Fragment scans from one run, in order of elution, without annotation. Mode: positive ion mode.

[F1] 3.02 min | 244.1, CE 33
(198.1, 100)|(199.0, 7)|(225.2, 2)|(226.2, 3)|(227.0, 14)

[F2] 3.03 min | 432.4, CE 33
(216.2, 3)|(234.1, 15)|(252.0, 13)|(269.3, 3)|(270.2, 12)|(415.3, 100)

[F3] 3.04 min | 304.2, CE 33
(199.0, 18)|(219.2, 4)|(285.4, 4)|(286.8, 100)

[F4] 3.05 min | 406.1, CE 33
(151.1, 5)|(167.2, 5)|(173.1, 3)|(191.0, 4)|(209.2, 100)|(227.1, 37)|(244.2, 7)|(245.2, 7)|(259.2, 3)|(374.3, 39)|(375.3, 5)|(388.2, 2)|(389.1, 6)

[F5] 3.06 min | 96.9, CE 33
(69.1, 1)|(97.0, 100)

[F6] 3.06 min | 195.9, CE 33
(163.2, 17)|(163.9, 100)|(177.0, 6)|(178.0, 15)|(178.9, 3)|(181.9, 5)

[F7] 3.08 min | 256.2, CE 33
(175.2, 6)|(198.3, 7)|(199.2, 100)|(200.1, 13)|(209.2, 10)|(210.1, 15)|(212.2, 7)|(237.1, 2)|(238.1, 3)|(239.2, 2)

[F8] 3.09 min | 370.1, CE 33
(159.0, 3)|(176.9, 16)|(327.5, 7)|(335.2, 100)|(338.3, 4)|(352.8, 55)

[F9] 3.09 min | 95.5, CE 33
(94.9, 67)|(96.0, 100)

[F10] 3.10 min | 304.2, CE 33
(199.2, 16)|(285.3, 4)|(286.1, 7)|(286.9, 100)

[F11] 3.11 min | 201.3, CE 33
(71.8, 3)|(154.0, 5)|(183.2, 10)|(184.1, 100)|(185.1, 6)

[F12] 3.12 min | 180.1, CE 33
(132.0, 14)|(133.0, 68)|(134.0, 60)|(135.0, 13)|(145.0, 2)|(147.0, 2)|(148.0, 5)|(151.2, 3)|(160.9, 9)|(162.0, 15)|(163.0, 100)|(180.2, 2)

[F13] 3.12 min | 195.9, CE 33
(149.0, 3)|(163.0, 12)|(163.9, 100)|(177.1, 5)|(178.1, 4)|(179.2, 2)|(181.8, 4)

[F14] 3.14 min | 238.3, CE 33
(96.0, 36)|(97.0, 3)|(108.1, 4)|(109.9, 37)|(110.9, 3)|(192.2, 5)|(202.0, 6)|(203.1, 4)|(220.2, 100)|(221.2, 13)

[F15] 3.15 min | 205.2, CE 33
(148.9, 10)|(169.1, 9)|(170.1, 24)|(173.1, 2)|(174.0, 3)|(186.0, 49)|(187.1, 100)|(188.1, 7)

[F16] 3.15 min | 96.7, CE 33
(95.9, 97)|(97.0, 100)

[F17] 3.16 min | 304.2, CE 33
(199.0, 18)|(285.1, 3)|(286.1, 9)|(286.8, 100)

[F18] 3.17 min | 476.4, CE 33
(459.4, 100)

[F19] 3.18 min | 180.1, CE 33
(123.0, 3)|(131.9, 14)|(133.1, 86)|(134.0, 66)|(134.9, 17)|(137.0, 3)|(146.9, 8)|(148.1, 7)|(151.2, 5)|(152.1, 5)|(161.2, 10)|(162.4, 31)|(163.1, 100)|(180.1, 3)

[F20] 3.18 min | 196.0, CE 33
(163.3, 20)|(164.0, 100)|(177.1, 4)|(177.9, 4)|(179.0, 2)|(181.7, 6)

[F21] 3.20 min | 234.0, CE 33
(217.2, 100)

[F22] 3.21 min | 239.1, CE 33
(90.9, 9)|(105.0, 64)|(117.4, 10)|(163.0, 15)|(164.1, 12)|(177.1, 9)|(180.1, 10)|(183.3, 11)|(192.1, 26)|(193.1, 20)|(195.2, 11)|(197.3, 11)|(203.1, 20)|(206.0, 27)|(207.1, 31)|(208.1, 9)|(210.2, 12)|(211.1, 10)|(220.3, 45)|(221.1, 100)|(222.3, 90)|(226.0, 9)

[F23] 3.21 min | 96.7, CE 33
(68.9, 1)|(93.0, 1)|(95.0, 1)|(97.0, 100)

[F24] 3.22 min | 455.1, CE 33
(239.1, 100)

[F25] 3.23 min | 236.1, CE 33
(218.0, 100)|(219.1, 22)

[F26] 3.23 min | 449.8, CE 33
(239.1, 31)|(262.0, 19)|(271.1, 34)|(285.9, 23)|(287.4, 20)|(318.0, 21)|(358.2, 24)|(387.4, 31)|(390.5, 26)|(404.1, 19)|(412.9, 37)|(414.1, 21)|(415.4, 20)|(416.8, 20)|(417.8, 24)|(418.6, 35)|(430.5, 71)|(431.7, 68)|(432.7, 100)|(433.4, 46)|(434.6, 31)|(440.1, 24)

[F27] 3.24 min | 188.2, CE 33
(170.1, 100)

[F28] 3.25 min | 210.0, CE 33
(134.1, 12)|(135.1, 13)|(136.0, 5)|(137.0, 3)|(148.1, 4)|(149.1, 7)|(150.0, 6)|(151.2, 7)|(163.1, 9)|(164.0, 17)|(165.0, 4)|(167.1, 10)|(174.3, 4)|(175.2, 7)|(177.3, 16)|(178.0, 93)|(181.1, 9)|(182.1, 3)|(191.1, 34)|(192.0, 36)|(192.9, 100)|(196.1, 5)

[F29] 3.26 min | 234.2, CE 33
(217.1, 100)

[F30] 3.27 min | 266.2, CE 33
(231.1, 100)

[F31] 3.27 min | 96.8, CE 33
(69.0, 1)|(96.9, 100)

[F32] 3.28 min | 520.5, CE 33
(281.2, 3)|(301.3, 3)|(503.3, 100)|(504.3, 6)

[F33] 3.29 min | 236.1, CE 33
(158.9, 100)|(218.1, 5)|(219.0, 9)

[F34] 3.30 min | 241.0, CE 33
(159.0, 3)|(181.0, 100)|(222.2, 10)|(223.1, 4)

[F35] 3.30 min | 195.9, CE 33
(163.2, 19)|(163.9, 100)|(177.0, 5)|(178.1, 4)|(179.1, 2)|(181.6, 6)

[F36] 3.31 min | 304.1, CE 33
(111.0, 2)|(199.0, 20)|(269.2, 3)|(285.4, 5)|(286.2, 18)|(287.0, 100)

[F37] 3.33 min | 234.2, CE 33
(217.1, 100)

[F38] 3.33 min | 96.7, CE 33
(79.0, 1)|(96.9, 100)

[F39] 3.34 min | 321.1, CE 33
(164.1, 2)|(182.1, 100)|(302.5, 14)|(303.1, 18)

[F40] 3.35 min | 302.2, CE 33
(145.0, 2)|(163.0, 8)|(180.1, 3)|(189.2, 2)|(231.1, 5)|(245.2, 3)|(249.1, 4)|(267.2, 3)|(285.0, 100)

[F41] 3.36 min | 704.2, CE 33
(492.3, 2)|(524.3, 42)|(542.2, 7)|(654.3, 7)|(686.2, 100)

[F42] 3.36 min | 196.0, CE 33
(163.2, 21)|(163.9, 100)|(177.0, 5)|(178.1, 6)|(179.0, 2)|(181.8, 5)

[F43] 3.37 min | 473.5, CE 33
(163.0, 100)|(164.1, 9)|(375.4, 5)

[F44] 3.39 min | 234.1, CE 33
(217.1, 100)

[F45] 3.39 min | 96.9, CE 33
(95.9, 100)|(96.9, 99)

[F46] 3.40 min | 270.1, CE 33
(83.9, 100)|(224.1, 14)|(251.2, 5)|(251.9, 56)

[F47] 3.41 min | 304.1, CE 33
(199.1, 18)|(285.5, 4)|(286.3, 12)|(286.9, 100)

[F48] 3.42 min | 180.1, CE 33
(123.0, 2)|(132.1, 14)|(133.0, 45)|(134.1, 43)|(135.1, 8)|(146.9, 3)|(148.0, 4)|(151.1, 5)|(152.0, 2)|(161.0, 6)|(162.1, 16)|(163.1, 100)

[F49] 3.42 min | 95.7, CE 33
(66.9, 1)|(95.8, 100)

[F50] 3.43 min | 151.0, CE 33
(123.0, 100)|(124.0, 24)|(133.0, 2)|(151.0, 26)

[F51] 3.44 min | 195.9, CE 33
(162.9, 12)|(163.9, 100)|(177.1, 6)|(178.1, 5)|(179.1, 2)|(182.0, 4)

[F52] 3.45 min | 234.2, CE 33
(151.2, 11)|(215.2, 2)|(217.1, 100)

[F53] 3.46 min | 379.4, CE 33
(163.0, 3)|(241.2, 3)|(259.3, 7)|(273.0, 9)|(274.1, 2)|(288.3, 3)|(291.2, 97)|(292.3, 14)|(329.3, 17)|(330.4, 3)|(347.3, 39)|(348.5, 5)|(361.3, 100)|(362.3, 52)|(363.3, 6)

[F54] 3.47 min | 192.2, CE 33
(175.0, 100)

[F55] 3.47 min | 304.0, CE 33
(110.9, 2)|(198.9, 22)|(271.2, 4)|(285.1, 8)|(286.3, 25)|(287.0, 100)

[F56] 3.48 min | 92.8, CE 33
(60.8, 10)|(74.9, 4)|(93.0, 100)

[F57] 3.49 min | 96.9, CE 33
(95.8, 99)|(96.9, 100)

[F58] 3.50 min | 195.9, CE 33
(163.2, 20)|(164.0, 100)|(177.1, 4)|(178.0, 4)|(181.7, 5)

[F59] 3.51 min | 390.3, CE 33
(313.3, 100)|(314.3, 39)|(315.4, 7)|(325.3, 38)|(326.4, 29)|(327.3, 6)|(343.3, 14)|(344.3, 10)|(345.3, 3)|(371.3, 72)|(372.3, 53)|(373.4, 13)

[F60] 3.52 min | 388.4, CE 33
(312.2, 11)|(313.2, 100)|(324.3, 6)|(325.3, 52)|(342.6, 4)|(343.4, 16)|(370.5, 13)|(371.4, 78)

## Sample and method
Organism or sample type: Nicotiana tabacum
Sample: material: leaf; method: LC-MS positive ion mode, Thermo LTQ; strain: White Burley
Title: M-CMV infected Nicotiana tabacum
